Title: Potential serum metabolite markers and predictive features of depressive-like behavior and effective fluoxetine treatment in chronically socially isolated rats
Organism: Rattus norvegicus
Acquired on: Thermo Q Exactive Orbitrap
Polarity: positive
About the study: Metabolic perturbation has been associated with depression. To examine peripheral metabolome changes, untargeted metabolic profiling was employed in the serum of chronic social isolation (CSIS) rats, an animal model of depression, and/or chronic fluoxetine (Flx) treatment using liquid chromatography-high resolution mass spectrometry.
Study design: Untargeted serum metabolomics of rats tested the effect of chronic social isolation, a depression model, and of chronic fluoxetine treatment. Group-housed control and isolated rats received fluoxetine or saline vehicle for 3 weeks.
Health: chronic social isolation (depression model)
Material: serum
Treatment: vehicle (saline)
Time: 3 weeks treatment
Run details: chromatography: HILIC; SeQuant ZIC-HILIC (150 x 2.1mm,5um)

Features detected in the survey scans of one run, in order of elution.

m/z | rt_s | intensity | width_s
463.3000 | 474 | 6.9e5 | 10
304.2109 | 474 | 5.8e5 | 13
371.3256 | 474 | 4.1e5 | 13
263.0951 | 474 | 3.1e5 | 17
83.0514 | 474 | 1.8e5 | 60
141.9831 | 474 | 6.7e4 | 67
85.0281 | 477 | 1.3e6 | 10
144.1016 | 477 | 1.1e6 | 13
219.1359 | 477 | 1.1e6 | 13
528.3074 | 477 | 6.3e5 | 13
159.0648 | 477 | 6.3e5 | 13
159.1125 | 477 | 5.7e5 | 13
530.3228 | 477 | 5.2e5 | 17
186.0581 | 477 | 3.7e5 | 17
337.2725 | 477 | 2.9e5 | 17
566.4356 | 477 | 1.5e5 | 13
327.2885 | 477 | 8.9e4 | 13
162.1121 | 477 | 6.1e4 | 56
137.9872 | 477 | 6.0e4 | 53
132.0806 | 477 | 4.5e4 | 36
343.2944 | 480 | 1.1e6 | 13
603.2910 | 480 | 7.4e5 | 10
211.1183 | 480 | 7.1e5 | 13
341.3038 | 480 | 6.9e5 | 20
506.3228 | 480 | 6.9e5 | 13
313.2726 | 480 | 6.7e5 | 17
267.1694 | 480 | 4.7e5 | 13
496.3381 | 480 | 4.4e5 | 13
508.3385 | 480 | 4.0e5 | 13
318.1899 | 480 | 3.3e5 | 13
240.2311 | 480 | 2.4e5 | 17
339.2883 | 480 | 2.0e5 | 23
180.0215 | 480 | 2.0e5 | 103
196.0966 | 480 | 1.8e5 | 13
196.0163 | 480 | 1.6e5 | 50
125.0707 | 480 | 1.5e5 | 50
288.1797 | 480 | 1.4e5 | 20
510.3546 | 480 | 1.4e5 | 20
119.0894 | 480 | 1.3e5 | 67
157.1332 | 480 | 1.1e5 | 10
184.9852 | 480 | 1.0e5 | 109
161.1301 | 480 | 9.3e4 | 13
129.1384 | 480 | 9.0e4 | 17
146.0809 | 480 | 8.7e4 | 17
153.0106 | 480 | 5.1e4 | 17
143.0812 | 480 | 3.8e4 | 23
583.3231 | 484 | 1.5e6 | 10
468.3073 | 484 | 1.3e6 | 13
146.1173 | 484 | 8.2e5 | 17
638.3279 | 484 | 6.6e5 | 10
328.2109 | 484 | 4.3e5 | 20
621.3014 | 484 | 4.1e5 | 13
114.0660 | 484 | 3.5e5 | 43
171.1125 | 484 | 2.0e5 | 17
146.9800 | 487 | 6.5e5 | 23
129.1038 | 487 | 5.5e5 | 37
618.3596 | 487 | 5.4e5 | 10
452.2761 | 487 | 4.4e5 | 13
174.1257 | 487 | 3.9e5 | 10
224.0111 | 487 | 3.3e5 | 66
162.0547 | 487 | 2.9e5 | 10
155.1176 | 487 | 2.4e5 | 10
110.0599 | 487 | 1.9e5 | 17
614.3280 | 487 | 1.8e5 | 10
181.0139 | 487 | 1.4e5 | 70
141.9580 | 487 | 8.5e4 | 23
82.0416 | 487 | 7.5e4 | 37
145.9852 | 487 | 7.2e4 | 56
85.0840 | 487 | 6.9e4 | 83
157.0057 | 487 | 5.9e4 | 57
186.9807 | 487 | 5.7e4 | 50
170.0960 | 487 | 5.5e4 | 80
83.0646 | 490 | 1.9e5 | 20
83.0484 | 490 | 7.7e4 | 90
83.0725 | 490 | 7.3e4 | 76
67.0291 | 490 | 4.9e4 | 50
820.5826 | 494 | 1.6e6 | 20
822.5967 | 494 | 1.3e6 | 14
804.5523 | 494 | 1.1e6 | 14
792.5882 | 494 | 9.7e5 | 14
822.6341 | 494 | 3.9e5 | 14
101.0708 | 494 | 3.2e5 | 126
83.0405 | 494 | 1.2e5 | 27
186.1120 | 494 | 8.5e4 | 14
754.5364 | 497 | 1.2e6 | 10
850.5917 | 497 | 6.8e5 | 10
824.5764 | 501 | 1.7e6 | 13
822.5613 | 501 | 1.5e6 | 13
796.6180 | 501 | 1.1e6 | 20
815.6310 | 501 | 9.0e5 | 10
770.5630 | 501 | 5.1e5 | 13
86.9490 | 501 | 3.1e5 | 17
91.9492 | 501 | 2.8e5 | 50
83.0681 | 501 | 2.1e5 | 33
207.1122 | 504 | 1.6e6 | 10
184.0722 | 504 | 4.0e5 | 17
706.5353 | 507 | 1.6e6 | 10
748.5809 | 507 | 1.1e6 | 13
744.5870 | 507 | 1.1e6 | 13
522.2806 | 507 | 1.1e6 | 10
718.5710 | 507 | 5.9e5 | 13
524.2964 | 507 | 4.0e5 | 13
868.6021 | 507 | 1.4e5 | 13
777.6142 | 507 | 1.3e5 | 16
60.0445 | 511 | 1.2e6 | 26
838.5563 | 511 | 1.2e6 | 13
104.1117 | 511 | 9.7e5 | 13
138.9948 | 511 | 5.2e5 | 19
215.1384 | 511 | 4.7e5 | 13
796.5444 | 511 | 4.3e5 | 16
866.5853 | 511 | 1.5e5 | 24
143.1175 | 514 | 1.6e6 | 23
182.9846 | 514 | 1.6e6 | 36
856.5659 | 514 | 1.4e6 | 16
144.1016 | 514 | 1.3e6 | 10
205.1203 | 514 | 1.0e6 | 10
840.5711 | 514 | 9.3e5 | 16
790.5564 | 514 | 7.5e5 | 13
812.5420 | 514 | 6.2e5 | 16
154.9897 | 514 | 5.1e5 | 46
145.0490 | 514 | 4.8e5 | 13
818.5848 | 514 | 4.2e5 | 13
882.5816 | 514 | 4.0e5 | 16
67.0417 | 514 | 3.9e5 | 244
146.9800 | 514 | 3.5e5 | 56
197.0004 | 514 | 3.1e5 | 70
126.0547 | 514 | 2.8e5 | 16
83.0518 | 514 | 2.5e5 | 43
139.9875 | 514 | 1.9e5 | 43
854.5513 | 517 | 1.0e6 | 16
120.0441 | 517 | 9.8e5 | 16
828.5346 | 517 | 8.1e5 | 13
87.0932 | 517 | 6.3e5 | 13
870.5446 | 517 | 5.2e5 | 20
872.5613 | 517 | 3.6e5 | 20
91.1066 | 517 | 3.1e5 | 20
75.0309 | 517 | 2.7e5 | 20
109.5213 | 517 | 1.0e5 | 26
130.0972 | 520 | 1.4e6 | 13
173.1280 | 520 | 1.3e6 | 13
874.5771 | 520 | 9.0e5 | 16
91.9501 | 520 | 2.7e5 | 16
70.0650 | 520 | 2.7e5 | 16
82.0416 | 520 | 1.4e5 | 20
102.1275 | 520 | 1.3e5 | 23
898.5746 | 520 | 1.2e5 | 13
372.2367 | 524 | 1.1e6 | 13
846.5450 | 524 | 4.5e5 | 20
74.0963 | 524 | 3.5e5 | 43
229.1541 | 524 | 2.1e5 | 13
131.5332 | 524 | 1.5e5 | 36
195.1224 | 524 | 7.5e4 | 23
250.0790 | 527 | 1.1e6 | 10
686.4362 | 527 | 2.0e5 | 16
179.0619 | 527 | 1.7e5 | 43
342.3356 | 527 | 1.6e5 | 30
67.0290 | 527 | 5.6e4 | 23
148.0965 | 530 | 1.1e6 | 17
783.6347 | 530 | 1.0e6 | 10
82.0650 | 530 | 8.9e5 | 13
80.0493 | 530 | 7.4e5 | 13
827.6969 | 530 | 7.0e5 | 13
160.1328 | 530 | 6.1e5 | 13
829.7117 | 530 | 5.4e5 | 13
114.0909 | 530 | 2.2e5 | 26
841.7125 | 530 | 2.1e5 | 13
79.0414 | 530 | 9.4e4 | 30
759.6342 | 534 | 1.2e6 | 13
757.6201 | 534 | 9.1e5 | 13
650.4370 | 534 | 3.3e5 | 13
83.0679 | 534 | 1.8e5 | 20
90.6319 | 534 | 1.1e5 | 13
717.5877 | 537 | 1.3e6 | 13
60.0445 | 537 | 1.1e6 | 33
207.0565 | 537 | 5.1e5 | 46
72.0806 | 537 | 4.4e5 | 23
130.5331 | 537 | 1.6e5 | 90
224.0830 | 540 | 1.2e6 | 66
130.0856 | 540 | 9.0e5 | 17
255.1332 | 540 | 7.6e5 | 10
125.0149 | 540 | 2.9e5 | 98
162.0758 | 540 | 1.1e5 | 33
76.0392 | 540 | 6.7e4 | 33
506.3599 | 544 | 1.1e6 | 10
223.1072 | 544 | 6.6e5 | 10
136.0830 | 544 | 6.2e5 | 20
124.9994 | 544 | 3.6e5 | 13
133.0314 | 544 | 3.2e5 | 23
140.0104 | 544 | 3.2e5 | 20
98.9839 | 544 | 2.2e5 | 23
536.3703 | 547 | 1.1e6 | 13
131.0908 | 547 | 6.9e5 | 20
71.0712 | 550 | 2.5e5 | 20
166.0611 | 550 | 1.1e5 | 13
124.0832 | 554 | 1.5e6 | 17
508.3390 | 554 | 1.1e6 | 17
109.0631 | 554 | 5.7e5 | 10
158.0676 | 554 | 5.6e5 | 10
124.3339 | 554 | 4.3e5 | 13
478.3301 | 554 | 3.6e5 | 17
